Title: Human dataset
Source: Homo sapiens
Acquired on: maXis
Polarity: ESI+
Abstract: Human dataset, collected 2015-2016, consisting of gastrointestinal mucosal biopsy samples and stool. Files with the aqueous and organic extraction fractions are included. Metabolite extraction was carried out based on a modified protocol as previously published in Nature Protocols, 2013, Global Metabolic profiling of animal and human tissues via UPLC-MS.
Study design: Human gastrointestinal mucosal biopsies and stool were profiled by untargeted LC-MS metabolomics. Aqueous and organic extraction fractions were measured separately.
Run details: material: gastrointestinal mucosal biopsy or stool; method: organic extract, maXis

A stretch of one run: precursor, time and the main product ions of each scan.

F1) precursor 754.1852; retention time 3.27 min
102.0655 | 396; 117.0896 | 80; 124.0781 | 363; 131.0673 | 61; 133.0834 | 999; 134.0857 | 69; 144.0733 | 73; 146.0904 | 286; 155.0952 | 212; 168.1033 | 102; 175.0914 | 73; 177.1087 | 517; 199.1205 | 67; 221.1329 | 112

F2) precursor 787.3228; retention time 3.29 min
102.0807 | 398; 117.1064 | 83; 124.0967 | 389; 131.0869 | 54; 133.1033 | 999; 134.1065 | 50; 146.1130 | 268; 155.1188 | 194; 159.1209 | 51; 168.1279 | 85; 175.1190 | 73; 177.1349 | 436; 199.1509 | 64; 221.1674 | 138

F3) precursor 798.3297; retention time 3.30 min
102.0809 | 450; 117.1059 | 97; 124.0966 | 468; 131.0864 | 69; 133.1033 | 999; 144.0960 | 77; 146.1126 | 313; 155.1190 | 236; 166.1111 | 64; 168.1284 | 95; 175.1188 | 73; 177.1350 | 503; 199.1502 | 63; 221.1660 | 128

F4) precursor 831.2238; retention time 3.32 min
102.0649 | 428; 117.0879 | 79; 124.0773 | 438; 131.0665 | 72; 133.0825 | 999; 144.0734 | 61; 146.0896 | 333; 155.0945 | 216; 168.1027 | 99; 175.0919 | 92; 177.1069 | 637; 178.1095 | 62; 199.1196 | 81; 221.1314 | 119

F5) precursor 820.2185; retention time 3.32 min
102.0648 | 394; 117.0879 | 108; 124.0774 | 407; 131.0667 | 124; 133.0820 | 999; 134.0856 | 58; 144.0717 | 67; 146.0889 | 380; 155.0948 | 173; 166.0853 | 74; 168.1024 | 127; 177.1075 | 551; 199.1184 | 127; 221.1318 | 104

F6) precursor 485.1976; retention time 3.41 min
102.0477 | 866; 124.0557 | 401; 131.0419 | 141; 133.0602 | 999; 134.0622 | 133; 146.0630 | 133; 147.0064 | 122; 152.0308 | 188; 159.0690 | 106; 168.0746 | 137; 174.0379 | 346; 177.0758 | 289; 189.0036 | 113; 221.0948 | 116

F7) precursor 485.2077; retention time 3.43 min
102.0500 | 424; 114.0722 | 183; 123.0569 | 220; 124.0604 | 330; 133.0626 | 999; 174.0367 | 346; 177.0792 | 194; 188.9906 | 181; 225.0035 | 560; 251.0373 | 260; 278.0545 | 192; 284.0890 | 249; 335.1044 | 222; 447.1578 | 237

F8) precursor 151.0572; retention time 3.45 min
90.8920 | 51; 91.0438 | 547; 92.0476 | 132; 101.9941 | 29; 102.0302 | 32; 103.0415 | 341; 104.0466 | 50; 105.0579 | 999; 106.0608 | 174; 107.0740 | 186; 107.1355 | 31; 108.0773 | 50; 133.0492 | 243; 134.0519 | 42

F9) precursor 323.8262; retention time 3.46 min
105.0573 | 118; 107.0728 | 199; 109.0879 | 115; 133.0486 | 999; 138.9900 | 239; 149.0588 | 172; 153.0060 | 164; 173.0362 | 165; 180.9947 | 130; 188.9983 | 106; 189.0241 | 126; 207.0082 | 124; 229.0079 | 141; 305.1553 | 153

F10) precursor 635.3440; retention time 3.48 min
102.0618 | 440; 124.0732 | 595; 133.0785 | 999; 144.0683 | 366; 146.0857 | 329; 155.0889 | 217; 160.0363 | 110; 166.0800 | 282; 168.0974 | 114; 177.1021 | 532; 188.0916 | 236; 210.1055 | 107; 221.1243 | 142; 393.1845 | 98

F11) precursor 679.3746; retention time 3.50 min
102.0625 | 440; 113.0535 | 329; 124.0748 | 585; 131.0626 | 295; 133.0801 | 959; 144.0703 | 566; 146.0861 | 553; 166.0828 | 495; 177.1040 | 999; 188.0949 | 442; 189.0343 | 299; 251.0689 | 307; 375.1817 | 371; 437.2069 | 329

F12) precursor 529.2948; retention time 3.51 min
99.0493 | 314; 133.0788 | 301; 145.0537 | 999; 152.0534 | 322; 153.0605 | 194; 174.0617 | 245; 177.1049 | 210; 181.0534 | 223; 199.0611 | 683; 240.1019 | 195; 253.1151 | 322; 274.0882 | 199; 277.0840 | 256; 491.2386 | 171

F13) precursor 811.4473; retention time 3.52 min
124.0803 | 187; 126.0297 | 169; 133.0821 | 486; 151.0566 | 196; 155.0797 | 182; 184.0651 | 999; 201.0526 | 166; 247.1454 | 200; 311.9123 | 169; 341.2950 | 209; 344.1663 | 171; 379.0820 | 191; 447.1257 | 259; 757.8892 | 239

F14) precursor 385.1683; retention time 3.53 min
121.0575 | 253; 138.0559 | 165; 139.0049 | 255; 164.0760 | 163; 165.0474 | 231; 179.0974 | 204; 183.0531 | 350; 189.0137 | 203; 197.0706 | 154; 223.0894 | 184; 225.0308 | 169; 225.0619 | 190; 255.1125 | 999; 296.1919 | 169

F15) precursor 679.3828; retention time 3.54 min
102.0636 | 300; 124.0768 | 221; 133.0810 | 999; 144.0710 | 323; 146.0887 | 340; 155.0930 | 246; 166.0836 | 134; 168.0996 | 118; 177.1043 | 389; 188.0936 | 168; 221.1300 | 197; 232.1223 | 136; 233.0562 | 100; 254.1256 | 124

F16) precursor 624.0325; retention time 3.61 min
393.9703 | 25; 413.9762 | 26; 455.9872 | 34; 475.9920 | 39; 477.9871 | 60; 540.0046 | 138; 558.0150 | 54; 622.0287 | 999; 624.0324 | 31

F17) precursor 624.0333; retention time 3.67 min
393.9712 | 31; 455.9858 | 31; 475.9934 | 35; 477.9889 | 53; 540.0051 | 137; 558.0153 | 37; 622.0291 | 999; 624.0308 | 25

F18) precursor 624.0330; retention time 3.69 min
331.9539 | 25; 393.9705 | 35; 413.9773 | 30; 415.9727 | 26; 455.9877 | 36; 475.9934 | 34; 477.9884 | 55; 540.0056 | 140; 558.0153 | 51; 622.0291 | 999; 624.0333 | 29

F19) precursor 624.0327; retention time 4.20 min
393.9710 | 30; 413.9772 | 25; 455.9865 | 32; 475.9920 | 33; 477.9887 | 55; 540.0048 | 147; 541.0052 | 22; 558.0154 | 47; 622.0284 | 999; 624.0307 | 26

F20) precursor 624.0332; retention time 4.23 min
331.9537 | 26; 393.9704 | 31; 413.9764 | 26; 415.9707 | 27; 455.9865 | 34; 475.9932 | 34; 477.9891 | 62; 540.0045 | 152; 558.0162 | 38; 622.0291 | 999; 624.0318 | 25

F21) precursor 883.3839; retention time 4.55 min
177.1117 | 55; 354.9305 | 45; 407.1613 | 47; 449.2560 | 44; 451.1695 | 65; 452.2290 | 53; 453.1873 | 999; 454.1913 | 281; 454.3387 | 43; 455.1814 | 103; 456.2091 | 54; 461.4760 | 47; 627.5301 | 44; 662.2567 | 47

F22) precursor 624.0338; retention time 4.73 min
331.9548 | 32; 393.9707 | 45; 413.9759 | 27; 415.9719 | 22; 455.9872 | 33; 475.9930 | 43; 477.9882 | 69; 540.0056 | 154; 541.0064 | 21; 558.0157 | 47; 622.0293 | 999; 624.0311 | 30

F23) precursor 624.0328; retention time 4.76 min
331.9526 | 22; 393.9703 | 36; 413.9749 | 22; 415.9733 | 22; 455.9871 | 32; 475.9923 | 38; 477.9890 | 52; 540.0054 | 131; 558.0150 | 48; 622.0284 | 999; 624.0331 | 26

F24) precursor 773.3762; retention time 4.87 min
155.1045 | 86; 175.0163 | 114; 184.0720 | 176; 231.0763 | 82; 275.0668 | 70; 331.1289 | 999; 332.1326 | 193; 353.0678 | 59; 387.1929 | 539; 388.1971 | 265; 409.1737 | 101; 410.1801 | 59; 437.1908 | 151; 583.1539 | 53

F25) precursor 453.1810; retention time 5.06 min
111.0749 | 101; 139.0743 | 106; 142.0008 | 101; 157.0466 | 106; 159.9921 | 116; 276.3069 | 116; 282.2775 | 999; 283.2787 | 361; 299.1663 | 108; 346.6805 | 105; 352.1685 | 101; 371.1545 | 103; 377.2256 | 109; 451.2509 | 108

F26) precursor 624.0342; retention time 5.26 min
393.9691 | 40; 413.9755 | 29; 415.9724 | 28; 455.9877 | 34; 475.9925 | 32; 477.9878 | 67; 540.0052 | 149; 558.0162 | 45; 622.0286 | 999; 624.0339 | 28

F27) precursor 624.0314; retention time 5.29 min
331.9522 | 26; 393.9701 | 33; 413.9768 | 23; 415.9727 | 23; 455.9860 | 31; 475.9924 | 36; 477.9880 | 59; 540.0047 | 129; 541.0057 | 21; 558.0156 | 47; 622.0294 | 999; 624.0327 | 39

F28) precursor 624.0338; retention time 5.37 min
331.9532 | 20; 393.9701 | 36; 413.9740 | 21; 415.9729 | 24; 455.9872 | 30; 475.9929 | 34; 477.9885 | 55; 540.0058 | 129; 558.0160 | 48; 622.0295 | 999; 624.0319 | 24

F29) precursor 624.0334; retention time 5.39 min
393.9702 | 43; 413.9766 | 20; 415.9731 | 22; 455.9875 | 32; 475.9915 | 34; 477.9884 | 70; 540.0064 | 136; 541.0084 | 24; 558.0159 | 48; 622.0289 | 999; 624.0316 | 35

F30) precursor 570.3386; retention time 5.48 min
104.1070 | 136; 184.0735 | 999; 185.0742 | 69; 210.9687 | 53; 222.0920 | 52; 238.0842 | 72; 256.0954 | 120; 258.1129 | 50; 299.1133 | 146; 312.1190 | 200; 340.1445 | 50; 368.1847 | 74; 412.2076 | 76; 473.1952 | 50

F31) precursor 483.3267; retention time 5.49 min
104.1076 | 267; 105.1113 | 46; 125.0014 | 131; 166.0617 | 36; 184.0735 | 999; 185.0763 | 144; 240.1068 | 25; 258.1111 | 54; 299.2577 | 45; 308.3000 | 39; 339.2793 | 65; 464.3162 | 39; 465.3151 | 26; 483.3251 | 52

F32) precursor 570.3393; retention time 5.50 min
104.1088 | 122; 124.9986 | 215; 133.0871 | 96; 155.0114 | 150; 184.0731 | 999; 185.0816 | 127; 239.0897 | 157; 256.0932 | 114; 299.1165 | 146; 312.1210 | 171; 313.2755 | 279; 314.1289 | 105; 326.1341 | 107; 412.2034 | 149

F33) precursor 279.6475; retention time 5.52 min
124.9978 | 579; 136.9313 | 211; 139.0310 | 205; 154.9392 | 330; 162.9457 | 372; 165.8962 | 155; 166.0627 | 195; 180.9595 | 190; 181.0283 | 304; 184.0733 | 999; 185.0794 | 369; 198.9710 | 158; 216.9785 | 186; 240.0977 | 200

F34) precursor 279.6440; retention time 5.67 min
104.1059 | 560; 112.9908 | 577; 118.9194 | 533; 124.9998 | 310; 136.9295 | 523; 154.9414 | 439; 162.9446 | 731; 166.0592 | 174; 180.9568 | 329; 184.0719 | 999; 192.9548 | 300; 198.9668 | 199; 210.9668 | 202; 226.0134 | 177

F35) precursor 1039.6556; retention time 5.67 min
104.1071 | 117; 184.0719 | 334; 185.0747 | 21; 483.2431 | 26; 502.3243 | 39; 520.3325 | 999; 520.4124 | 33; 521.3362 | 349; 522.3353 | 54; 534.3502 | 28; 542.3144 | 61; 543.3138 | 41; 1039.6541 | 116

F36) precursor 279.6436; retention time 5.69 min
104.1051 | 999; 112.9889 | 301; 118.9187 | 770; 125.0012 | 412; 135.9232 | 407; 136.9311 | 735; 138.0009 | 242; 154.9384 | 242; 162.9454 | 407; 166.0629 | 382; 180.9545 | 829; 184.0715 | 947; 198.9649 | 252; 210.9636 | 424

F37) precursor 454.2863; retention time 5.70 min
95.0843 | 44; 109.1004 | 51; 149.1329 | 36; 184.0690 | 44; 237.2171 | 40; 239.2304 | 31; 257.2428 | 136; 280.2586 | 78; 282.2721 | 81; 311.2524 | 238; 312.2568 | 55; 313.2692 | 999; 314.2739 | 143; 315.2742 | 33

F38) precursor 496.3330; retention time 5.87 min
104.1061 | 159; 124.9986 | 56; 184.0717 | 999; 185.0744 | 49; 258.1084 | 25; 313.2684 | 46; 478.3199 | 47; 496.3325 | 143

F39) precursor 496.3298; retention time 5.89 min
104.1052 | 348; 105.1077 | 24; 124.9972 | 175; 166.0588 | 63; 184.0708 | 999; 185.0718 | 123; 258.1032 | 45; 313.2653 | 97; 478.3150 | 78; 496.3269 | 216

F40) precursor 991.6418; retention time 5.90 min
104.1045 | 107; 184.0689 | 216; 478.3153 | 46; 496.3272 | 999; 497.3294 | 249; 498.3311 | 40; 991.6421 | 150

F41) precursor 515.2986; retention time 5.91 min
104.1045 | 452; 146.9777 | 195; 162.9431 | 50; 180.9518 | 38; 184.0682 | 64; 313.2644 | 271; 314.2663 | 26; 415.2100 | 26; 459.2354 | 999; 460.2368 | 112; 478.3156 | 115; 479.3177 | 27; 485.7603 | 34; 515.2968 | 34

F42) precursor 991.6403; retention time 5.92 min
104.1045 | 144; 184.0688 | 279; 478.3139 | 64; 496.3260 | 999; 497.3280 | 291; 498.3293 | 36; 991.6384 | 106

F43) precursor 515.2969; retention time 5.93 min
104.1041 | 482; 146.9774 | 179; 162.9418 | 67; 180.9521 | 49; 184.0683 | 68; 240.0909 | 49; 313.2638 | 279; 314.2652 | 40; 415.2064 | 40; 449.1808 | 47; 459.2334 | 999; 460.2363 | 104; 478.3126 | 134; 479.3151 | 56

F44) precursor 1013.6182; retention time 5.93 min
104.1044 | 352; 105.1066 | 21; 184.0671 | 44; 459.2334 | 362; 460.2370 | 87; 496.3235 | 60; 510.3350 | 49; 515.2982 | 32; 516.2986 | 25; 518.3051 | 999; 519.3076 | 281; 520.3087 | 40; 1011.1225 | 20; 1013.6192 | 121

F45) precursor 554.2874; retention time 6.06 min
103.0395 | 124; 119.0880 | 189; 131.0913 | 142; 145.1034 | 189; 147.1200 | 194; 155.0806 | 120; 157.0489 | 189; 184.0758 | 138; 244.0601 | 104; 339.2885 | 149; 412.2523 | 113; 413.2683 | 999; 414.2724 | 328; 415.2856 | 99

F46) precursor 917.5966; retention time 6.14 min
155.0101 | 67; 216.0630 | 80; 266.2841 | 209; 284.2947 | 125; 308.2948 | 65; 339.2887 | 999; 340.2922 | 203; 419.2541 | 95; 420.2839 | 130; 438.2961 | 715; 439.2992 | 158; 462.2973 | 267; 480.3077 | 952; 481.3097 | 205

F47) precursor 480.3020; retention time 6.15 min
98.9831 | 35; 109.0992 | 24; 121.0994 | 37; 135.1144 | 29; 155.0086 | 67; 173.0184 | 24; 216.0601 | 23; 265.2486 | 38; 308.2900 | 170; 309.2928 | 32; 339.2841 | 999; 340.2873 | 214; 341.2885 | 35

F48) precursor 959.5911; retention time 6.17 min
104.1067 | 119; 184.0702 | 312; 339.2839 | 200; 340.2823 | 57; 438.2930 | 71; 462.2902 | 82; 480.3026 | 175; 481.3055 | 96; 485.2565 | 63; 504.3330 | 65; 522.3447 | 999; 523.3475 | 365; 524.3494 | 81; 544.3276 | 123

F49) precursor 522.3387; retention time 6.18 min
104.1039 | 248; 124.9959 | 93; 166.0572 | 31; 184.0684 | 999; 185.0699 | 77; 258.1009 | 35; 339.2766 | 49; 504.3251 | 55; 522.3365 | 224

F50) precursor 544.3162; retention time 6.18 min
104.1035 | 348; 105.1067 | 20; 146.9764 | 240; 184.0669 | 35; 339.2764 | 160; 340.2780 | 47; 485.2450 | 999; 486.2487 | 226; 487.2493 | 43; 504.3242 | 44; 544.3169 | 172

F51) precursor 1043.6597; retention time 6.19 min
104.1037 | 99; 184.0670 | 209; 504.3239 | 45; 522.3361 | 999; 523.3384 | 232; 524.3405 | 37; 1043.6598 | 100

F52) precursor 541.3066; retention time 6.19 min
104.1035 | 334; 146.9765 | 181; 162.9407 | 32; 180.9511 | 32; 184.0649 | 70; 339.2765 | 181; 340.2812 | 31; 475.1938 | 59; 485.2444 | 999; 486.2485 | 90; 504.3248 | 81; 505.3278 | 46; 511.7728 | 46; 541.3066 | 39

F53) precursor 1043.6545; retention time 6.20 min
104.1032 | 128; 184.0664 | 221; 504.3219 | 52; 522.3329 | 999; 523.3352 | 242; 524.3365 | 39; 1043.6532 | 92

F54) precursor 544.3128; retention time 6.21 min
104.1032 | 339; 105.1054 | 27; 146.9757 | 202; 184.0652 | 62; 339.2049 | 29; 339.2747 | 185; 340.2770 | 63; 441.2176 | 30; 485.2417 | 999; 486.2448 | 220; 487.2469 | 41; 504.3211 | 37; 505.3220 | 25; 544.3118 | 141

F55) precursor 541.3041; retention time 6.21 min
104.1030 | 465; 105.1049 | 33; 146.9751 | 191; 162.9403 | 31; 184.0659 | 66; 339.2732 | 214; 340.2782 | 51; 441.2141 | 40; 475.1885 | 64; 485.2413 | 999; 486.2455 | 158; 504.2569 | 32; 504.3220 | 98; 505.3232 | 38

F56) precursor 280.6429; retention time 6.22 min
104.1029 | 639; 112.9870 | 465; 118.9156 | 470; 124.9939 | 405; 136.9258 | 654; 154.9342 | 184; 162.9395 | 506; 163.0052 | 179; 184.0652 | 999; 185.0667 | 190; 192.9508 | 297; 198.9599 | 233; 210.9594 | 174; 228.9689 | 179

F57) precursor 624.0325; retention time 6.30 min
331.9519 | 29; 393.9688 | 37; 413.9760 | 36; 455.9867 | 34; 475.9924 | 36; 477.9881 | 62; 540.0054 | 127; 541.0077 | 26; 558.0143 | 54; 622.0283 | 999; 624.0314 | 28

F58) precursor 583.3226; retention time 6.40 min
98.9852 | 112; 109.1025 | 95; 124.0828 | 63; 136.9283 | 64; 155.0104 | 999; 184.0738 | 338; 185.0776 | 87; 267.2645 | 90; 317.0625 | 91; 317.2082 | 123; 341.3041 | 353; 342.3047 | 95; 412.3109 | 58; 581.3715 | 65

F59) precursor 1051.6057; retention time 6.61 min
106.0493 | 147; 155.0093 | 109; 173.0177 | 65; 242.0397 | 36; 260.0489 | 111; 341.3012 | 999; 342.3039 | 271; 354.2963 | 120; 421.2661 | 389; 422.2680 | 119; 508.2961 | 220; 509.2991 | 71; 526.3074 | 581; 527.3100 | 172

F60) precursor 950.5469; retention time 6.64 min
106.0501 | 77; 155.0070 | 104; 184.0703 | 249; 260.0481 | 80; 341.2983 | 999; 342.3011 | 224; 343.3035 | 74; 354.2937 | 98; 355.2977 | 62; 421.2626 | 268; 422.2623 | 156; 508.2898 | 132; 509.2898 | 67; 526.2991 | 261

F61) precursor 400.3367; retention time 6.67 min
58.9468 | 130; 90.1151 | 116; 144.1008 | 264; 151.0798 | 130; 151.9788 | 155; 191.9629 | 123; 239.2305 | 163; 260.1325 | 119; 321.2047 | 269; 322.2043 | 195; 331.2137 | 141; 339.2179 | 340; 341.2608 | 317; 400.3376 | 999

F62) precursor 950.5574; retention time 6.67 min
106.0468 | 127; 155.0075 | 121; 184.0702 | 217; 185.0746 | 105; 260.0539 | 154; 341.3010 | 999; 341.3450 | 106; 342.3023 | 290; 421.2639 | 526; 422.2652 | 106; 508.2962 | 187; 524.3679 | 99; 526.3085 | 254; 527.3121 | 94

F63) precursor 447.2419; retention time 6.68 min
134.9803 | 248; 169.0251 | 92; 186.0793 | 104; 209.0175 | 212; 313.2706 | 887; 314.2772 | 137; 325.0299 | 84; 335.2490 | 101; 337.2621 | 107; 339.2293 | 90; 415.2112 | 108; 429.2354 | 152; 430.2232 | 119; 447.2420 | 999

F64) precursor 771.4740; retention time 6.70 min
184.0709 | 999; 228.1384 | 57; 292.2340 | 67; 337.2711 | 62; 339.2841 | 155; 341.2986 | 77; 361.2638 | 88; 447.2421 | 67; 511.3775 | 62; 571.5050 | 61; 627.5262 | 67; 629.5585 | 81; 631.5674 | 67; 771.4749 | 890

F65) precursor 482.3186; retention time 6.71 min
98.9833 | 21; 155.0093 | 65; 216.0605 | 30; 267.2652 | 27; 310.3070 | 121; 311.3124 | 20; 341.3009 | 999; 342.3031 | 215; 343.3049 | 46

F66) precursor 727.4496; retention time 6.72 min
123.1136 | 37; 137.0593 | 26; 174.0778 | 26; 184.0720 | 109; 185.0757 | 28; 224.1004 | 35; 253.1400 | 27; 294.3189 | 29; 337.2716 | 77; 338.2772 | 38; 339.2835 | 61; 392.2890 | 28; 435.1917 | 27; 727.4494 | 999

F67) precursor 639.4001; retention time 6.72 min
131.0688 | 26; 135.0899 | 24; 167.0406 | 24; 167.0817 | 24; 169.0039 | 25; 184.0722 | 102; 210.9564 | 28; 280.1494 | 25; 321.1998 | 25; 339.2844 | 26; 394.0516 | 27; 459.2229 | 29; 477.2258 | 56; 639.3992 | 999

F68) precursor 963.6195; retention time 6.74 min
155.0085 | 27; 216.0622 | 47; 310.3021 | 46; 311.3077 | 24; 341.2981 | 862; 342.3009 | 203; 343.3031 | 33; 421.2619 | 95; 422.2674 | 26; 464.3030 | 238; 465.3067 | 83; 482.3139 | 999; 483.3175 | 239; 484.3228 | 59

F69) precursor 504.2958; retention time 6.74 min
120.9644 | 138; 136.9297 | 115; 145.9943 | 97; 194.9985 | 149; 290.9275 | 91; 341.2986 | 655; 342.2998 | 194; 381.2893 | 87; 443.2416 | 146; 459.2055 | 247; 461.2554 | 999; 462.2573 | 314; 477.2207 | 159; 504.2907 | 105

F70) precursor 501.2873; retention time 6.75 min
120.9638 | 99; 136.9297 | 182; 194.9998 | 114; 252.9151 | 103; 290.9278 | 207; 308.9450 | 131; 341.2971 | 382; 342.2988 | 130; 443.2454 | 195; 459.2097 | 188; 461.2555 | 999; 462.2542 | 116; 477.2203 | 388; 478.2192 | 147

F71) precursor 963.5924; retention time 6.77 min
155.0037 | 63; 184.0656 | 102; 198.0440 | 56; 216.0561 | 74; 216.0926 | 52; 310.2927 | 77; 341.2884 | 999; 342.2915 | 355; 421.2527 | 212; 464.2940 | 364; 465.2944 | 114; 482.3004 | 988; 483.3051 | 379; 484.3073 | 87

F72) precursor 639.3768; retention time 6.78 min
124.9935 | 30; 184.0650 | 999; 185.0674 | 40; 639.3764 | 734

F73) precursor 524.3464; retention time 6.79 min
104.1026 | 185; 124.9945 | 48; 184.0656 | 999; 185.0677 | 55; 258.0979 | 31; 341.2893 | 45; 506.3348 | 41; 524.3453 | 179

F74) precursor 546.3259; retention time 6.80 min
104.1026 | 226; 105.1072 | 25; 133.0805 | 37; 146.9745 | 193; 184.0647 | 44; 247.1953 | 27; 341.2905 | 169; 342.2924 | 54; 443.2299 | 31; 487.2557 | 999; 488.2578 | 228; 489.2588 | 56; 506.3336 | 34; 546.3277 | 177

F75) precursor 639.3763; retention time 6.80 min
90.9117 | 28; 104.1025 | 75; 124.9960 | 37; 177.1083 | 31; 181.8214 | 25; 184.0649 | 786; 185.0679 | 136; 186.0713 | 54; 278.9993 | 26; 459.2835 | 26; 524.3395 | 59; 525.3419 | 26; 553.2620 | 27; 639.3765 | 999

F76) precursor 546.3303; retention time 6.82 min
104.1029 | 368; 146.9758 | 223; 184.0661 | 42; 247.1948 | 43; 291.2200 | 69; 341.2911 | 283; 342.2947 | 51; 443.2340 | 37; 487.2593 | 999; 488.2631 | 238; 489.2660 | 73; 506.3379 | 57; 543.3176 | 35; 546.3301 | 189

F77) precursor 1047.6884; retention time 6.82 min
104.1027 | 123; 184.0663 | 287; 506.3373 | 50; 524.3487 | 999; 525.3520 | 300; 526.3564 | 65; 1047.6877 | 93

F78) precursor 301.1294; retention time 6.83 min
104.1014 | 353; 112.9865 | 388; 118.9139 | 163; 124.9946 | 345; 130.9953 | 176; 136.9255 | 371; 162.9405 | 706; 184.0662 | 999; 185.0717 | 200; 192.9506 | 267; 198.9588 | 163; 210.9613 | 167; 296.0583 | 195; 301.1305 | 390

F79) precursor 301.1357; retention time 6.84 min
104.1067 | 159; 110.8422 | 106; 112.9894 | 281; 118.9196 | 122; 124.9974 | 105; 131.0003 | 96; 136.9288 | 271; 154.9374 | 252; 159.2002 | 93; 162.9431 | 120; 180.9546 | 107; 184.0690 | 999; 185.0773 | 140; 301.1342 | 273

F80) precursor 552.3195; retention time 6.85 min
98.9820 | 56; 106.0472 | 31; 109.0986 | 36; 121.1004 | 32; 135.1150 | 33; 155.0075 | 161; 173.0180 | 132; 184.0703 | 64; 293.2769 | 109; 367.3126 | 999; 368.3154 | 254; 369.3252 | 40; 380.3094 | 154; 447.2756 | 41

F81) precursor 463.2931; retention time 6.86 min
111.0395 | 27; 127.0330 | 17; 156.0746 | 18; 186.0831 | 32; 199.0885 | 29; 215.0843 | 16; 292.2921 | 23; 294.3097 | 207; 295.3104 | 20; 312.3161 | 42; 337.1534 | 43; 377.1814 | 20; 378.1891 | 20; 463.2929 | 999

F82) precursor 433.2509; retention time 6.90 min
112.9949 | 715; 121.0942 | 75; 123.1193 | 61; 140.0164 | 58; 168.8121 | 81; 169.0187 | 999; 170.0225 | 85; 195.9690 | 63; 264.0108 | 62; 321.2014 | 120; 339.2059 | 67; 360.2814 | 63; 431.2599 | 85; 433.2455 | 73

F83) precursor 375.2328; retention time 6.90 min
124.9940 | 38; 133.0929 | 39; 145.0974 | 37; 153.0208 | 45; 163.0090 | 33; 171.0690 | 40; 211.0473 | 39; 227.0497 | 174; 245.0553 | 94; 263.0728 | 50; 287.1328 | 36; 289.1286 | 49; 351.1754 | 36; 375.2338 | 999

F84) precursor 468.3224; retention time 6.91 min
98.9790 | 907; 112.9947 | 419; 142.0192 | 446; 155.0024 | 387; 169.0185 | 688; 173.0117 | 281; 265.2363 | 212; 294.3036 | 444; 339.2725 | 999; 415.1627 | 193; 425.2854 | 820; 465.2866 | 319; 466.2890 | 206; 468.3290 | 169

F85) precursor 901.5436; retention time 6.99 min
112.9986 | 84; 123.1237 | 45; 135.1132 | 44; 169.0242 | 930; 170.0342 | 49; 184.0735 | 150; 187.0339 | 86; 265.2483 | 57; 339.2853 | 999; 340.2874 | 253; 341.2940 | 55; 433.2642 | 264; 434.2715 | 82; 489.2646 | 38

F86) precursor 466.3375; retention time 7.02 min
98.9852 | 20; 155.0126 | 66; 294.3206 | 999; 295.3234 | 186; 312.3308 | 224; 313.3336 | 54; 392.2983 | 61; 448.3233 | 59; 466.3353 | 87

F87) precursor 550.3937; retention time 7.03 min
104.1085 | 149; 125.0015 | 70; 184.0766 | 999; 185.0789 | 64; 258.1127 | 38; 367.3279 | 40; 532.3832 | 56; 533.3887 | 22; 550.3951 | 160

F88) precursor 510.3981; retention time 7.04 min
104.1088 | 999; 105.1115 | 63; 125.0019 | 203; 155.0696 | 61; 167.9842 | 70; 184.0764 | 761; 185.0808 | 82; 339.2935 | 105; 341.3058 | 54; 367.3247 | 123; 492.3894 | 50; 507.3327 | 219; 508.3405 | 189; 510.3989 | 447

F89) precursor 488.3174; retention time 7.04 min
118.9257 | 77; 120.9700 | 75; 136.9355 | 139; 146.0013 | 124; 168.9619 | 80; 176.9946 | 590; 195.0072 | 81; 294.3197 | 100; 445.2750 | 999; 446.2771 | 245; 447.2778 | 145; 461.2423 | 93; 462.2529 | 84; 478.3642 | 72

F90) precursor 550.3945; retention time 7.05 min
104.1092 | 178; 125.0022 | 66; 166.0646 | 22; 184.0768 | 999; 185.0798 | 60; 258.1147 | 48; 367.3256 | 38; 532.3823 | 45; 550.3929 | 175

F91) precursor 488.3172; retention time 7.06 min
120.9878 | 91; 136.9324 | 101; 176.9952 | 294; 184.0730 | 106; 192.9601 | 85; 195.0061 | 146; 206.9793 | 118; 219.1438 | 82; 228.9824 | 105; 313.3292 | 118; 346.9599 | 150; 427.2636 | 124; 445.2738 | 999; 446.2790 | 227
